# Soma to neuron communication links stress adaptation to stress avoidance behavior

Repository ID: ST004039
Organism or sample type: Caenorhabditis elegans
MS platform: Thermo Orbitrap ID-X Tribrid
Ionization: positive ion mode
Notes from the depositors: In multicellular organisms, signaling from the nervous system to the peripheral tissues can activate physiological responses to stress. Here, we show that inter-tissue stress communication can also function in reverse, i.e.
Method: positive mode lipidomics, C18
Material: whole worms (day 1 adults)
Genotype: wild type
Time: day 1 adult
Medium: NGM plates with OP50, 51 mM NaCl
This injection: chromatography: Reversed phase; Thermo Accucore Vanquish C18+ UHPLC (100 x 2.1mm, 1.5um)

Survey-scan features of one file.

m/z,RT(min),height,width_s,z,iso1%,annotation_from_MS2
1014.9415,21.40,1.6e7,6,1,72,
956.8636,21.40,1.4e7,6,1,72,TG 58:4; C61H110O6 [M+NH4]+
893.8358,21.40,1.3e7,9,1,35,
977.9285,21.40,3.5e6,15,-,-,
971.8813,21.40,2.7e6,14,-,-,
918.8477,21.45,7.3e7,8,1,64,
944.8636,21.45,2.5e7,11,1,70,TG 57:3; C60H110O6 [M+NH4]+
369.3514,21.45,1.1e7,5,-,-,
675.6775,21.45,3.2e6,5,-,-,
1002.9395,21.47,1.0e7,12,1,76,
874.8219,21.50,1.0e7,6,1,64,
888.8376,21.50,7.2e6,11,1,64,
970.8791,21.50,3.8e6,12,-,-,C62H116NO6+
1028.9572,21.50,3.4e6,12,1,74,
900.8376,21.50,2.1e6,12,1,69,
906.8479,21.53,2.4e7,6,1,63,
958.8793,21.53,1.9e7,8,1,69,TG 58:3; C61H112O6 [M+NH4]+
990.9368,21.53,4.2e6,21,1,65,
862.8219,21.53,3.3e6,11,1,67,C55H108NO5+
984.8948,21.53,2.8e6,8,1,64,C63H118NO6+
932.8632,21.55,3.8e7,11,1,66,TG 56:2; C59H110O6 [M+NH4]+
902.8530,21.55,6.8e6,14,1,66,
946.9144,21.55,3.2e6,6,1,66,
876.8372,21.58,2.1e7,6,1,64,
921.8668,21.58,8.8e6,11,1,34,
1016.9568,21.58,5.5e6,12,1,72,
960.9309,21.58,3.2e6,8,1,73,
492.4046,21.58,2.9e6,56,1,33,C30H54NO4+
946.8792,21.60,3.8e7,8,1,68,TG 57:2; C60H112O6 [M+NH4]+
890.8530,21.60,1.2e7,8,1,63,
972.8948,21.63,1.0e7,9,1,67,TG 59:3; C62H114O6 [M+NH4]+
864.8374,21.63,3.9e6,6,1,60,
1030.9726,21.63,3.3e6,11,1,71,
916.8687,21.65,4.6e6,9,1,60,
960.8949,21.68,2.0e7,11,1,68,TG 58:2; C61H114O6 [M+NH4]+
934.8792,21.68,1.5e7,6,1,65,
478.3889,21.68,5.7e6,190,-,-,C29H52NO4+
986.9106,21.68,4.1e6,9,1,75,TG 60:3; C63H116O6 [M+NH4]+
988.9263,21.70,4.7e6,21,-,-,TG 60:2; C63H118O6 [M+NH4]+
930.8842,21.70,2.0e6,9,1,70,
904.8687,21.73,1.1e7,6,1,65,
932.8990,21.73,2.6e6,6,1,65,
949.8971,21.75,4.3e6,17,1,40,
974.9107,21.78,1.4e7,8,1,66,TG 59:2; C62H116O6 [M+NH4]+
1000.9263,21.78,3.3e6,8,1,71,TG 61:3; C64H118O6 [M+NH4]+
892.8689,21.80,2.7e6,6,1,66,C57H114NO5+
391.2841,21.83,5.6e6,295,1,28,
963.9146,21.85,3.4e6,8,1,39,
989.9298,21.85,3.2e6,21,-,-,
1002.9421,21.93,4.1e6,9,1,74,TG 61:2; C64H120O6 [M+NH4]+
1016.9576,21.98,2.5e6,17,1,73,TG 62:2; C65H122O6 [M+NH4]+
436.3418,26.09,2.2e6,273,1,29,C26H46NO4+
268.9983,26.37,9.0e6,5,1,7,
433.0043,26.37,2.0e6,5,1,9,
